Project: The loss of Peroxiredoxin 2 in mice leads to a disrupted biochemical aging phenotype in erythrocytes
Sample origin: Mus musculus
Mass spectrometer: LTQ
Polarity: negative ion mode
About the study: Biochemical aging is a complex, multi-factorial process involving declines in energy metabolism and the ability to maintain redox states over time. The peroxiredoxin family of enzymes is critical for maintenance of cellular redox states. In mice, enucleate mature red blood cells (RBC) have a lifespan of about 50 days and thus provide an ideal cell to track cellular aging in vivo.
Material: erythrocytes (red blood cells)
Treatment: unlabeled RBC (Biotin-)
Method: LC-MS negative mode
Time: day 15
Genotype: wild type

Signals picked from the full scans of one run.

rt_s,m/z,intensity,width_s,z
317,730.4,6.0e3,4,-
317,476.7,5.7e3,5,-
317,623.1,3.5e3,2,-
318,532.2,1.4e4,3,-
318,109.1,1.4e4,4,-
318,805.1,1.3e4,3,-
318,902.8,1.3e4,3,-
318,738.6,1.2e4,3,-
318,193.3,1.2e4,2,-
318,514.2,1.1e4,3,-
318,471.2,1.0e4,2,-
318,361.2,1.0e4,4,-
318,235.3,9.4e3,2,-
318,503.4,7.5e3,3,-
318,884.1,6.2e3,4,-
318,598.0,4.9e3,5,-
318,521.3,4.4e3,4,-
318,176.1,1.2e4,2,-
318,304.4,1.0e4,3,-
318,440.4,1.0e4,3,-
318,854.3,9.3e3,5,1
318,548.2,6.4e3,4,-
318,336.6,6.1e3,7,-
318,549.5,5.1e3,3,-
318,551.2,5.0e3,3,-
318,902.1,4.4e3,4,-
318,605.5,3.8e3,4,-
318,752.9,3.4e3,4,-
318,867.3,3.0e3,2,-
318,108.1,6.7e3,20,-
318,224.1,4.4e3,2,-
319,425.3,1.1e4,2,-
319,263.3,1.1e4,3,-
319,234.2,4.9e3,8,-
319,802.4,4.6e3,7,-
319,140.2,4.2e3,8,-
319,567.4,3.4e3,3,-
319,762.6,3.2e3,3,-
319,456.4,1.5e4,2,-
319,475.5,1.1e4,4,-
319,233.2,1.0e4,5,-
319,476.3,9.4e3,2,-
319,415.2,8.4e3,3,-
319,463.6,7.3e3,1,-
319,391.2,6.7e3,3,-
319,870.3,6.4e3,17,-
319,156.2,4.9e3,4,-
319,520.6,4.4e3,2,-
319,680.1,3.5e3,3,-
319,822.2,2.9e3,2,-
320,457.4,9.7e3,3,-
320,354.6,9.2e3,2,-
320,424.3,8.1e3,3,-
320,266.4,7.4e3,3,-
320,505.6,7.0e3,4,-
320,515.2,6.1e3,4,-
320,218.3,5.7e3,5,-
320,502.6,5.0e3,2,-
320,638.4,4.0e3,2,-
320,721.8,3.5e3,5,-
320,348.6,2.5e3,2,-
320,609.5,2.4e3,3,-
320,155.1,1.5e4,3,-
320,365.2,1.0e4,2,-
320,560.6,1.0e4,2,-
320,240.3,9.6e3,2,-
320,367.3,8.3e3,4,-
320,390.4,7.4e3,5,-
320,236.3,5.7e3,3,-
320,466.5,4.9e3,7,-
320,661.5,4.4e3,2,-
320,435.5,4.4e3,4,-
320,373.8,1.4e4,3,-
320,869.9,1.3e4,3,-
320,117.1,1.1e4,4,-
320,431.4,1.1e4,2,-
320,868.0,8.1e3,2,-
320,530.4,7.3e3,6,-
320,726.4,6.2e3,4,-
320,500.3,5.7e3,9,-
320,845.5,5.6e3,2,-
320,588.5,5.1e3,4,-
320,442.4,4.8e3,5,-
320,524.2,3.5e3,2,-
320,747.0,3.4e3,4,-
320,626.3,3.0e3,2,-
321,820.2,1.4e4,3,-
321,470.2,1.2e4,2,-
321,374.5,1.1e4,3,-
321,540.2,1.1e4,2,-
321,650.5,1.0e4,2,-
321,555.8,9.7e3,2,-
321,573.2,8.3e3,2,-
321,362.4,6.8e3,4,-
321,871.3,6.5e3,3,-
321,600.2,6.5e3,3,-
321,511.8,6.3e3,3,-
321,306.3,5.9e3,3,-
321,645.8,5.6e3,5,-
321,843.5,4.9e3,3,-
321,722.7,4.5e3,2,-
321,677.6,4.4e3,3,-
321,666.5,4.3e3,3,-
321,480.1,1.5e4,2,-
321,458.9,1.3e4,3,-
321,901.7,1.1e4,6,-
321,413.3,9.9e3,7,-
321,451.3,9.0e3,3,-
321,465.2,8.2e3,3,-
321,440.9,7.8e3,3,-
321,574.5,6.3e3,3,-
321,556.3,5.5e3,5,-
321,201.2,1.4e4,2,-
321,217.2,1.4e4,2,-
321,654.4,7.3e3,2,-
321,247.3,7.2e3,4,-
321,793.5,7.1e3,3,-
321,537.4,6.7e3,3,-
321,674.1,6.3e3,4,-
321,623.7,5.3e3,3,-
321,494.5,5.2e3,3,-
321,499.3,4.6e3,3,-
321,430.6,4.4e3,3,-
322,647.7,6.4e3,6,-
322,434.9,6.4e3,1,-
322,262.2,6.2e3,5,-
322,370.5,6.0e3,5,-
322,408.1,4.6e3,4,-
322,701.1,3.3e3,3,-
322,844.3,2.3e3,5,-
322,401.0,1.2e4,2,-
322,382.5,1.0e4,9,-
322,497.4,9.5e3,3,-
322,322.3,9.5e3,6,-
322,691.6,8.7e3,3,-
322,554.7,8.3e3,5,-
322,154.2,8.1e3,8,-
322,349.3,7.6e3,3,-
322,624.7,3.8e3,4,-
323,265.3,1.3e4,7,-
323,443.3,1.1e4,2,-
323,657.3,7.3e3,4,-
323,610.0,4.0e3,2,-
323,523.4,3.9e3,6,-
323,856.4,3.3e3,2,-
323,630.4,1.2e4,5,-
323,368.7,6.0e3,3,-
323,416.7,5.5e3,2,-
323,378.3,5.1e3,2,-
323,644.6,4.2e3,1,-
323,425.2,1.5e4,5,-
323,338.6,1.5e4,4,-
323,528.3,9.2e3,2,-
323,487.5,7.3e3,3,-
323,693.1,7.2e3,2,-
323,485.6,3.9e3,3,-
323,846.1,3.5e3,4,-
324,555.4,1.5e4,2,-
324,453.5,1.4e4,3,-
324,473.4,1.3e4,2,-
324,391.4,8.9e3,3,-
324,354.5,8.9e3,2,-
324,433.3,8.6e3,5,-
324,369.2,7.3e3,3,-
324,877.4,6.5e3,2,-
324,237.2,4.3e3,7,-
324,643.7,4.3e3,5,-
324,110.2,4.2e3,2,-
324,857.2,4.0e3,3,-
324,492.7,3.9e3,3,-
324,680.5,3.6e3,3,-
324,732.6,3.2e3,3,-
324,861.5,2.2e3,3,-
324,636.8,1.1e4,5,-
324,169.2,9.8e3,8,-
324,194.3,9.7e3,6,-
324,646.0,8.3e3,2,-
324,207.2,7.1e3,6,-
324,376.5,5.9e3,2,-
324,407.7,5.9e3,2,-
324,577.4,4.7e3,8,-
324,766.5,4.6e3,4,-
324,616.5,4.1e3,6,-
324,366.5,1.3e4,5,-
324,272.4,1.2e4,3,-
324,220.3,7.1e3,2,-
324,335.3,7.0e3,8,-
324,631.9,6.6e3,6,-
324,901.4,6.3e3,5,-
324,390.2,5.8e3,2,-
324,218.1,4.9e3,3,-
324,629.3,4.2e3,4,-
325,457.2,1.3e4,4,-
325,451.5,1.2e4,7,-
325,363.2,1.2e4,8,-
325,554.4,1.0e4,4,-
325,393.2,9.7e3,10,-
325,637.8,7.7e3,2,-
325,497.2,7.6e3,3,-
325,288.2,5.9e3,3,-
325,871.0,5.5e3,3,-
325,847.1,4.3e3,3,-
325,677.4,3.6e3,4,-
325,730.2,3.2e3,3,-
325,706.3,2.6e3,4,-
325,374.1,1.3e4,1,-
325,235.2,8.9e3,3,-
325,203.1,5.5e3,11,-
325,633.7,4.9e3,4,-
325,792.4,4.7e3,2,-
325,639.2,4.7e3,11,-
325,731.6,4.5e3,4,-
325,591.8,4.0e3,4,-
325,776.6,3.9e3,4,-
325,527.2,1.2e4,2,-
325,692.4,1.0e4,4,-
325,499.4,9.4e3,3,-
325,599.1,9.4e3,1,-
325,582.5,9.0e3,1,-
325,504.3,7.0e3,2,-
325,652.8,6.2e3,2,-
325,463.3,6.1e3,5,-
325,542.6,5.7e3,4,-
325,458.6,5.3e3,2,-
325,140.2,3.8e3,5,-
326,583.0,1.5e4,2,-
326,420.8,1.5e4,3,-
326,430.0,1.4e4,2,-
326,342.5,1.3e4,8,-
326,570.4,1.1e4,5,1
326,558.6,1.1e4,4,-
326,622.6,8.2e3,4,-
326,608.9,7.7e3,3,-
326,733.7,7.0e3,3,-
326,370.2,5.9e3,3,-
326,581.8,5.3e3,3,-
326,681.6,5.3e3,7,-
326,495.0,4.3e3,3,-
326,860.9,4.2e3,3,-
326,803.5,4.0e3,5,-
326,436.4,2.7e3,2,-
326,156.2,2.6e3,3,-
326,337.4,1.3e4,5,-
326,401.9,1.1e4,2,-
326,678.5,1.1e4,7,-
326,383.4,1.0e4,2,-
326,413.3,9.1e3,3,-
326,423.1,7.5e3,3,-
326,590.7,7.0e3,5,-
326,721.6,6.2e3,2,-
326,670.1,5.8e3,4,-
326,663.6,4.6e3,4,-
326,126.2,4.4e3,4,-
326,812.8,3.1e3,5,-
327,457.4,1.1e4,2,-
327,426.4,9.7e3,7,-
327,496.2,9.7e3,2,-
327,621.4,9.3e3,4,-
327,461.4,8.9e3,4,-
327,645.4,7.1e3,4,-
327,724.6,5.2e3,2,-
327,625.1,3.7e3,2,-
327,549.7,3.3e3,5,-
327,691.4,1.3e4,4,-
327,722.4,8.6e3,8,-
327,557.2,8.3e3,4,-
327,631.5,7.5e3,3,-
327,592.5,7.3e3,4,-
327,478.4,6.9e3,6,-
327,469.4,6.6e3,5,-
327,174.1,6.5e3,7,-
327,350.6,6.4e3,2,-
327,444.3,6.4e3,2,-
327,464.6,6.0e3,9,-
327,838.7,5.8e3,5,-
327,264.3,4.3e3,10,-
327,111.2,1.4e4,6,-
327,441.4,1.3e4,7,-
327,761.7,1.0e4,6,-
327,664.5,8.4e3,7,-
327,192.2,5.8e3,15,-
328,379.3,1.1e4,9,-
328,484.5,9.3e3,2,-
328,506.5,8.6e3,3,-
328,476.7,8.2e3,4,-
328,651.9,7.4e3,3,-
328,290.1,7.0e3,3,-
328,506.1,6.2e3,4,-
328,580.4,5.6e3,1,-
328,788.4,5.3e3,3,-
328,550.6,5.3e3,4,-
328,467.4,5.0e3,2,-
328,590.2,3.5e3,3,-
328,878.7,3.3e3,3,-
328,819.4,1.4e4,3,-
328,573.3,1.2e4,2,-
328,442.3,8.7e3,2,-
328,630.8,8.1e3,2,-
328,520.7,6.1e3,3,-
328,736.5,3.1e3,3,-
328,542.2,1.4e4,1,-
328,334.5,1.1e4,8,-
328,470.3,9.6e3,3,-
328,455.6,9.0e3,6,-
328,491.7,7.3e3,4,-
328,432.4,7.2e3,5,-
328,435.4,7.0e3,6,-
328,632.6,6.9e3,8,-
328,822.5,5.9e3,3,1
328,596.5,5.7e3,2,-
328,846.5,5.6e3,3,-
328,698.6,5.2e3,3,-
328,390.4,4.7e3,4,-
328,858.8,4.4e3,2,-
329,419.3,1.5e4,6,-
329,420.3,1.4e4,3,-
329,529.3,1.3e4,2,-
329,572.3,1.3e4,3,-
329,773.6,1.3e4,8,-
329,541.3,1.2e4,2,-
329,379.6,1.2e4,3,-
329,454.4,1.1e4,3,-
329,421.4,1.1e4,2,-
329,388.7,1.1e4,3,-
329,587.2,1.1e4,2,-
329,556.4,9.1e3,5,-
329,885.3,7.6e3,8,-
329,894.4,7.4e3,2,-
329,508.5,7.1e3,2,-
329,618.5,6.8e3,4,-
329,449.5,6.8e3,6,-
329,532.4,6.6e3,4,-
329,322.5,4.8e3,4,-
329,733.8,4.8e3,3,-
329,374.7,1.5e4,4,-
329,367.0,1.5e4,2,-
329,804.4,1.5e4,1,1
329,131.2,1.5e4,18,-
329,728.8,1.3e4,2,-
329,820.7,1.3e4,2,-
329,230.2,1.1e4,5,-
329,584.6,9.9e3,3,-
329,498.1,8.2e3,4,-
329,486.2,7.9e3,3,-
329,692.7,7.6e3,2,-
329,494.4,6.5e3,3,-
329,593.7,5.5e3,7,-
329,988.7,5.4e3,5,-
329,778.5,5.4e3,3,-
329,868.3,5.3e3,3,-
329,224.3,5.1e3,16,-
329,824.4,4.5e3,3,-
330,212.2,1.4e4,5,-
330,153.2,9.6e3,7,-
330,882.3,9.4e3,1,-
330,505.5,8.3e3,5,-
330,487.2,8.2e3,2,-
330,588.3,7.9e3,2,-
330,879.7,7.8e3,2,-
330,377.4,7.6e3,5,-
330,918.6,7.3e3,3,-
330,598.1,7.1e3,4,1
330,574.5,6.7e3,3,-
330,376.2,6.6e3,5,-
330,796.6,6.4e3,5,-
330,654.3,6.0e3,5,-
330,601.3,5.8e3,3,-
330,792.2,5.3e3,3,-
330,625.1,5.3e3,3,-
330,903.7,4.4e3,4,-
330,656.5,3.9e3,2,-
330,771.3,2.8e3,3,-
330,422.6,1.3e4,2,-
330,520.4,1.2e4,5,-
330,296.3,1.1e4,2,-
330,424.5,8.2e3,4,-
330,478.2,8.0e3,4,-
330,750.5,7.6e3,5,-
330,438.4,7.3e3,14,-
330,589.8,7.3e3,3,-
330,821.3,6.9e3,3,-
330,836.6,6.8e3,8,-
330,260.0,5.3e3,5,-
330,493.3,4.5e3,3,-
330,702.4,4.0e3,3,-
330,690.5,9.4e3,12,-
330,628.3,7.6e3,1,-
330,218.1,5.4e3,10,-
330,740.2,3.9e3,5,-
331,207.0,1.1e4,2,-
331,877.8,8.6e3,10,-
331,604.7,8.4e3,5,-
331,792.7,7.8e3,3,-
331,477.1,7.0e3,3,-
331,704.4,4.1e3,4,-
331,844.4,3.7e3,3,-
331,423.1,1.5e4,5,-
331,647.9,1.4e4,6,-
331,605.7,9.8e3,2,-
331,395.4,9.4e3,4,-
